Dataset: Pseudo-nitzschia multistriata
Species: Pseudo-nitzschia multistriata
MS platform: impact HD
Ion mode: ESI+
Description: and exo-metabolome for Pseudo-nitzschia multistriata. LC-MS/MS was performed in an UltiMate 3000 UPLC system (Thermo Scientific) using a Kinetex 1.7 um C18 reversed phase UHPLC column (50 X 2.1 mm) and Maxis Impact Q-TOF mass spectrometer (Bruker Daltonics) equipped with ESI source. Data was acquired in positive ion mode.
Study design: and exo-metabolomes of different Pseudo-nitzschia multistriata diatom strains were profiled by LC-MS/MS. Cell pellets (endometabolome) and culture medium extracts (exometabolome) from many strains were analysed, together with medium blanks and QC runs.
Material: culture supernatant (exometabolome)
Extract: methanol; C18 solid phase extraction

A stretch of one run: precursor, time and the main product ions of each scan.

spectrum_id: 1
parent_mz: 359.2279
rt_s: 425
peak_list:
- [359.2286, 100]
- [357.2474, 11]
- [137.0619, 2]
- [87.9787, 5]

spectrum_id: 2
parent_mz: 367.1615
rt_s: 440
peak_list:
- [367.1572, 28]
- [365.2252, 25]
- [365.1820, 30]
- [365.1106, 19]
- [311.1702, 42]
- [309.1462, 26]
- [277.1349, 27]
- [237.0884, 100]
- [235.1064, 24]
- [223.1132, 20]
- [209.0519, 27]
- [193.0551, 40]
- [191.0396, 26]
- [183.0348, 56]
- [181.0548, 30]
- [179.0398, 40]
- [177.0611, 17]
- [163.0457, 29]
- [161.0639, 19]
- [139.0445, 17]
- [123.0442, 27]
- [123.0046, 52]
- [121.0225, 19]

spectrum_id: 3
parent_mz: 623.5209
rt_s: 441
peak_list:
- [623.5204, 100]
- [621.4197, 12]
- [558.0125, 21]
- [541.0021, 6]
- [540.0043, 67]
- [478.9843, 5]
- [477.9849, 26]
- [475.9876, 12]
- [457.9734, 7]
- [456.9775, 5]
- [455.9817, 16]
- [415.9644, 7]
- [413.9655, 8]
- [393.9593, 10]
- [351.9517, 7]
- [351.1728, 4]
- [331.9439, 7]
- [323.1360, 5]
- [311.1324, 4]
- [307.1357, 4]
- [289.9221, 5]
- [239.0658, 5]
- [235.1079, 6]
- [209.0524, 11]
- [197.0519, 5]
- [193.0576, 5]
- [177.0582, 6]
- [123.0032, 10]

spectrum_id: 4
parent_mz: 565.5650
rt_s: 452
peak_list:
- [565.5718, 3]
- [563.3552, 4]
- [563.3146, 3]
- [367.1632, 3]
- [351.1269, 3]
- [328.3276, 3]
- [327.3227, 17]
- [312.3035, 3]
- [311.2983, 23]
- [310.2956, 100]
- [309.3113, 12]
- [309.1483, 3]
- [300.2923, 7]
- [299.2906, 24]
- [295.1333, 3]
- [293.1205, 2]
- [284.2706, 3]
- [283.2658, 14]
- [282.2610, 93]
- [281.2790, 15]
- [251.1076, 5]
- [237.0901, 3]
- [221.0912, 3]
- [197.0529, 5]
- [193.0564, 3]
- [165.0804, 3]
- [137.0248, 6]
- [123.0063, 7]

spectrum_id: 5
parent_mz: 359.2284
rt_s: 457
peak_list:
- [359.2276, 100]
- [357.2461, 12]
- [357.1892, 3]
- [275.0339, 2]
- [209.0560, 4]
- [138.9979, 3]
- [137.0596, 2]
- [121.0680, 2]
- [119.0467, 4]
- [93.0267, 2]

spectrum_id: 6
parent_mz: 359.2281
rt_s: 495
peak_list:
- [359.2284, 100]
- [357.2516, 4]
- [357.1311, 2]
- [303.1237, 3]
- [277.0852, 4]
- [273.1483, 2]
- [209.0495, 4]
- [137.0619, 4]
- [123.0403, 3]
- [87.0010, 3]

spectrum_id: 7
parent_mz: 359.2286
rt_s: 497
peak_list:
- [359.2283, 100]
- [357.2495, 8]
- [357.1408, 3]
- [303.1805, 2]
- [277.1618, 2]
- [209.0559, 2]
- [155.0358, 3]
- [137.0605, 2]
- [137.0246, 3]
- [123.0042, 5]
- [111.0423, 2]
- [107.9256, 2]
- [98.0275, 3]

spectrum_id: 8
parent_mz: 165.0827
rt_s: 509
peak_list:
- [148.0779, 4]
- [148.0526, 7]
- [125.0512, 11]
- [125.0327, 6]
- [124.0500, 100]
- [121.0504, 6]
- [107.0215, 4]
- [83.0151, 16]

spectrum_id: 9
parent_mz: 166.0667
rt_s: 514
peak_list:
- [152.0281, 6]
- [148.0533, 16]
- [125.0550, 5]
- [124.0500, 100]
- [107.0323, 6]
- [93.0131, 6]
- [83.0151, 32]

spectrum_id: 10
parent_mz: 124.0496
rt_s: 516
peak_list:
- [122.0589, 100]
- [121.0507, 18]
- [120.0453, 6]
- [107.0328, 20]
- [106.0244, 21]
- [105.0044, 5]
- [95.0053, 6]
- [79.0082, 21]
- [76.9928, 8]

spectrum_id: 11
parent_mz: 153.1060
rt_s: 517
peak_list:
- [153.1061, 100]
- [134.0633, 5]
- [125.0713, 7]
- [122.0490, 3]
- [112.0546, 3]
- [111.0527, 4]
- [96.0382, 11]

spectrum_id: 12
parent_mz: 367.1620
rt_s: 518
peak_list:
- [367.1614, 47]
- [365.2075, 41]
- [365.1660, 56]
- [337.1091, 36]
- [309.1483, 26]
- [308.1407, 31]
- [307.1385, 68]
- [277.1271, 29]
- [237.0879, 100]
- [223.0705, 47]
- [209.0539, 44]
- [183.0358, 52]
- [181.0582, 28]
- [179.0773, 52]
- [179.0400, 47]
- [177.0577, 25]
- [164.0488, 30]
- [139.0423, 24]
- [137.0227, 86]
- [123.0463, 32]
- [123.0050, 68]
- [121.0221, 27]
